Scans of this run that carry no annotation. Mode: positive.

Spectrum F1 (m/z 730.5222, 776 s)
#m/z | INTENSITY
730.523 | 100
293.174 | 44
728.013 | 21
391.276 | 20
728.515 | 16
208.133 | 16
250.144 | 16
179.105 | 13
294.175 | 13
222.150 | 11
515.389 | 11
251.149 | 10
295.140 | 10
727.617 | 10
226.141 | 8
425.894 | 8
195.061 | 7
726.540 | 7
122.961 | 7
358.650 | 7
294.139 | 7
589.447 | 7
194.127 | 6
556.388 | 6
321.203 | 6
165.090 | 6
270.098 | 6
728.617 | 5

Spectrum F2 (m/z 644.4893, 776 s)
#m/z | INTENSITY
535.322 | 100
644.480 | 58
423.198 | 57
193.050 | 52
211.066 | 48
589.445 | 43
391.279 | 40
587.419 | 32
303.151 | 31
475.298 | 28
477.316 | 28
262.252 | 27
537.339 | 25
642.335 | 24
213.076 | 23
151.036 | 22
195.062 | 22
251.053 | 20
147.118 | 19
341.194 | 19
387.287 | 19
630.616 | 19
424.196 | 18
207.136 | 18
344.207 | 17
418.473 | 16
123.114 | 16
390.247 | 16

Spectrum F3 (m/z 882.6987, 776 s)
#m/z | INTENSITY
609.271 | 100
775.529 | 95
308.080 | 48
591.254 | 47
235.093 | 45
549.249 | 40
607.250 | 38
307.078 | 37
608.255 | 36
610.269 | 36
261.079 | 34
776.523 | 33
146.117 | 31
245.088 | 30
548.248 | 27
550.262 | 26
709.380 | 25
536.246 | 25
263.089 | 25
325.103 | 23
531.229 | 23
735.541 | 23
623.421 | 21
592.256 | 20
865.669 | 20
879.582 | 20
533.264 | 18
227.204 | 18

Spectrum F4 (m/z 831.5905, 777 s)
#m/z | INTENSITY
831.591 | 100
295.119 | 20
829.571 | 20
277.104 | 20
828.557 | 16
334.162 | 14
719.470 | 11
259.093 | 8
350.159 | 8
827.700 | 7
828.691 | 7
770.562 | 7
773.518 | 6
314.141 | 6
771.554 | 6
286.140 | 6
335.163 | 5
374.169 | 5
332.153 | 5
304.163 | 5
775.531 | 5
122.093 | 4
720.474 | 4
571.442 | 4
389.204 | 4
289.161 | 4
370.179 | 4
710.526 | 4

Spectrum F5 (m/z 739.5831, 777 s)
#m/z | INTENSITY
269.100 | 100
308.147 | 78
251.092 | 68
381.222 | 53
684.517 | 52
290.139 | 50
572.387 | 46
632.407 | 43
262.145 | 31
244.130 | 29
305.172 | 23
216.138 | 22
309.147 | 22
630.410 | 21
736.636 | 20
288.123 | 19
205.086 | 19
493.353 | 18
685.504 | 18
306.135 | 18
737.647 | 17
682.495 | 16
550.409 | 16
147.114 | 16
474.383 | 16
458.252 | 15
736.712 | 15
489.315 | 15

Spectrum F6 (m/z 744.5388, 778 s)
#m/z | INTENSITY
744.539 | 100
251.092 | 52
269.103 | 34
709.379 | 29
684.518 | 19
687.480 | 15
233.082 | 15
742.522 | 13
308.148 | 13
572.394 | 12
575.352 | 11
205.085 | 8
632.411 | 8
685.518 | 8
252.094 | 7
635.376 | 7
262.143 | 6
187.075 | 6
223.095 | 5
573.398 | 5
688.482 | 5
290.140 | 5
463.229 | 5
627.459 | 4
489.316 | 4
309.150 | 4
515.338 | 4
305.172 | 4

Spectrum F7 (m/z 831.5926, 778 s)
#m/z | INTENSITY
831.591 | 100
829.592 | 21
828.564 | 18
295.113 | 15
277.107 | 10
770.550 | 10
719.470 | 10
288.158 | 9
828.692 | 8
827.693 | 7
249.110 | 7
296.116 | 6
334.164 | 5
771.552 | 5
570.454 | 4
260.103 | 4
352.172 | 4
658.429 | 4
571.461 | 4
607.356 | 4
720.471 | 4
333.147 | 4
215.144 | 4
662.466 | 4
608.337 | 4
773.530 | 4
270.149 | 3
710.511 | 3

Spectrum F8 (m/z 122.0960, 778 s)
#m/z | INTENSITY
122.096 | 100
107.073 | 44
106.065 | 20
103.954 | 12
107.037 | 8
108.070 | 8
105.953 | 7

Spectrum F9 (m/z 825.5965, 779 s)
#m/z | INTENSITY
825.592 | 100
570.451 | 68
588.457 | 44
477.318 | 42
478.319 | 35
334.161 | 33
258.187 | 32
350.235 | 29
486.354 | 29
571.459 | 26
317.222 | 24
719.477 | 24
286.149 | 23
823.534 | 20
589.455 | 20
263.087 | 20
713.458 | 19
551.504 | 19
288.159 | 18
352.168 | 18
552.512 | 18
162.125 | 18
333.156 | 17
346.168 | 17
318.225 | 17
769.570 | 16
260.164 | 16
437.216 | 15

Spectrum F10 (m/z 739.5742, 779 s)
#m/z | INTENSITY
684.520 | 100
308.149 | 95
632.413 | 86
262.143 | 82
244.130 | 78
572.388 | 67
737.503 | 58
251.087 | 55
290.138 | 49
630.399 | 49
306.128 | 42
500.398 | 39
685.512 | 38
575.428 | 36
458.261 | 36
570.374 | 33
216.099 | 32
280.152 | 32
260.134 | 28
518.264 | 27
311.116 | 26
174.126 | 25
576.426 | 25
631.406 | 24
305.886 | 24
684.452 | 24
460.269 | 23
632.253 | 23

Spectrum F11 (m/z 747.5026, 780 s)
#m/z | INTENSITY
709.382 | 100
747.504 | 49
251.092 | 47
710.385 | 43
744.539 | 33
711.381 | 28
745.541 | 27
269.102 | 12
684.517 | 10
233.081 | 9
252.096 | 7
205.086 | 6
572.393 | 6
575.354 | 5
685.520 | 5
632.414 | 5
290.140 | 4
308.147 | 4

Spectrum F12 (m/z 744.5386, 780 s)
#m/z | INTENSITY
744.539 | 100
251.092 | 38
709.384 | 21
742.523 | 15
684.520 | 15
572.392 | 11
308.149 | 10
632.412 | 10
269.105 | 9
233.082 | 9
252.095 | 8
205.087 | 7
463.234 | 6
687.479 | 6
682.502 | 5
520.289 | 5
635.378 | 4
575.356 | 4
633.420 | 4
262.144 | 4
290.139 | 4
685.517 | 4
216.098 | 3
515.339 | 3
223.096 | 3
630.397 | 3
244.131 | 3
573.394 | 3

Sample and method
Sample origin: Cyanobacteria
Acquired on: maXis
Preparation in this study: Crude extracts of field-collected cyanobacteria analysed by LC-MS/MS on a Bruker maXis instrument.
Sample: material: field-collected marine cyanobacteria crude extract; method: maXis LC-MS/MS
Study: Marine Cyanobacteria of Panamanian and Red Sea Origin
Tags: cyanobacteria
Repository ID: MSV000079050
